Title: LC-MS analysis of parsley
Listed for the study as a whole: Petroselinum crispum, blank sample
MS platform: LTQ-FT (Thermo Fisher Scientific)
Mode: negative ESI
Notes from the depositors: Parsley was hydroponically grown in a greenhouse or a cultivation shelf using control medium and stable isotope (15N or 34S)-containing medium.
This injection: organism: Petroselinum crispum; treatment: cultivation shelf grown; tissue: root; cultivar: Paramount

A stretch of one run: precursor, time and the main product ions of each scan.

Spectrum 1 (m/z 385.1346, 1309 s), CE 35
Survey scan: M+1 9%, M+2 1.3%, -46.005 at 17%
339.162 100

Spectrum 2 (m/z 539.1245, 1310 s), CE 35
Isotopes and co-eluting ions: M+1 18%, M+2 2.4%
523.129 4
522.281 11
521.289 14
503.388 16
495.328 18
493.498 15
492.831 7
450.982 12
447.286 13
431.021 19
423.159 5
389.072 12
365.107 5
344.428 11
211.025 8
198.835 100
173.123 5
154.840 11

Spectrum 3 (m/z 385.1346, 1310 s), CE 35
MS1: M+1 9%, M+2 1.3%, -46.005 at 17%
340.234 100
339.263 11

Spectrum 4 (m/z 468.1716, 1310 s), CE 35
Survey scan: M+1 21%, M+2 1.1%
394.092 4
384.236 3
339.238 100

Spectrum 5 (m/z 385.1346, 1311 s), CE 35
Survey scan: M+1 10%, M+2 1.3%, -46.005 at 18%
339.150 100

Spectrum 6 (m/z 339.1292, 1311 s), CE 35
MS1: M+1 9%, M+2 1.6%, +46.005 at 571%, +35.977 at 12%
207.064 100
161.019 7

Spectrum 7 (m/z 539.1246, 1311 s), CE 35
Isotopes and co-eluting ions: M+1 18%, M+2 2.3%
522.362 5
521.269 13
503.347 12
501.192 50
495.002 15
493.123 22
479.179 5
477.559 7
473.656 3
465.077 5
447.004 13
410.216 10
407.361 6
339.418 14
198.983 100
154.912 4

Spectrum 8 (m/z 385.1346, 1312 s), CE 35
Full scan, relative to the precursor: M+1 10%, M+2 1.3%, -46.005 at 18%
340.166 100
339.165 7

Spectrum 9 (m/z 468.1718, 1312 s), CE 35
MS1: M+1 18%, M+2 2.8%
339.164 100

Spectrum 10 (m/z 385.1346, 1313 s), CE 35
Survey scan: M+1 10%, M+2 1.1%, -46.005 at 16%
339.177 100

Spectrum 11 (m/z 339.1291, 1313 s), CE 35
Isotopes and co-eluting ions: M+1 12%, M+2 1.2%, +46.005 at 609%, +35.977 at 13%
207.029 100
160.934 8

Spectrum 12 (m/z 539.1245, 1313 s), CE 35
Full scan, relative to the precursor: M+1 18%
522.117 10
492.826 28
447.140 11
369.123 3
339.306 6
255.029 5
198.892 100
157.185 5

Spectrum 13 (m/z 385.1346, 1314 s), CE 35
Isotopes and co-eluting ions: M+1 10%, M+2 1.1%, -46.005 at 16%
340.238 100
339.258 14

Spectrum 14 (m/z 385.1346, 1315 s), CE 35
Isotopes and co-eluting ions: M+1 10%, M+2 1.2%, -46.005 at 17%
339.263 100

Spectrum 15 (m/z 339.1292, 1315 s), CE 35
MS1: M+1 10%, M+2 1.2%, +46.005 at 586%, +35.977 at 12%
207.016 100
161.015 7

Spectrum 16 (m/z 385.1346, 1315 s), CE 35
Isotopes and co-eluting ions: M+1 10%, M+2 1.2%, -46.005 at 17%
340.183 100
339.249 12

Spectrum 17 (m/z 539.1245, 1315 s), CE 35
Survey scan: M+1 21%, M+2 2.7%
522.296 5
521.210 24
503.022 16
500.903 35
493.218 66
492.100 11
455.142 13
447.144 4
410.894 4
392.979 12
389.114 24
383.316 3
365.140 6
198.930 100
172.943 3
154.968 10

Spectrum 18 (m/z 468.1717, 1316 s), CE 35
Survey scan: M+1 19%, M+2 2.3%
423.868 5
394.257 4
339.161 100

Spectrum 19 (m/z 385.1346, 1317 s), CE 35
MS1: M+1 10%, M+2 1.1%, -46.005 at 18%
339.220 100

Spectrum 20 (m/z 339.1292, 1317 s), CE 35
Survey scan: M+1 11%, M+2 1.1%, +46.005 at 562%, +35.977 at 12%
207.092 100
160.943 6

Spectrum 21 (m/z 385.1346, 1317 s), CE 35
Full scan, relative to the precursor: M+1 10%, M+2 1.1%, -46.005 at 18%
340.252 100
339.314 9

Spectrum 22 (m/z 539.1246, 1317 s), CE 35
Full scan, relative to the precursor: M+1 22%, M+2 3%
522.154 43
501.437 24
495.518 6
493.316 8
492.582 11
447.377 11
441.060 8
435.220 7
431.166 12
413.402 11
409.204 7
391.925 8
384.946 6
383.291 7
275.023 5
199.023 100
197.035 6
154.907 6

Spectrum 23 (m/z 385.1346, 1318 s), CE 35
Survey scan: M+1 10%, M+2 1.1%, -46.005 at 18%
339.167 100

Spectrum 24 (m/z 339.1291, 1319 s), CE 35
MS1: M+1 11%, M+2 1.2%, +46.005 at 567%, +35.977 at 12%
207.032 100
160.987 7

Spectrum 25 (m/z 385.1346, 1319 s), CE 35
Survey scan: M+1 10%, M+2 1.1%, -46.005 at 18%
340.185 100
339.167 9

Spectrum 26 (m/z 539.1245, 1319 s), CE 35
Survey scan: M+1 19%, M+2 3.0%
522.924 11
521.193 11
503.223 16
501.331 58
495.265 7
493.127 19
476.930 4
473.291 9
472.222 11
455.171 6
450.269 6
447.205 21
347.431 3
338.974 5
198.925 100
154.937 4

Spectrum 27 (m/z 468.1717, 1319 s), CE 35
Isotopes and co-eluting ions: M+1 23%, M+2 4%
339.152 100

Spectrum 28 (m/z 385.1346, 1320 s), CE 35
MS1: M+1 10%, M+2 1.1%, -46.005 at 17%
339.176 100

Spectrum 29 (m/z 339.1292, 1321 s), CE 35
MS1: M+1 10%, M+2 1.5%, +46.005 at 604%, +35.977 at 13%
207.131 100
160.957 7

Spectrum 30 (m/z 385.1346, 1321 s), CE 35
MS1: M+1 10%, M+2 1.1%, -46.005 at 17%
340.258 100
339.193 12
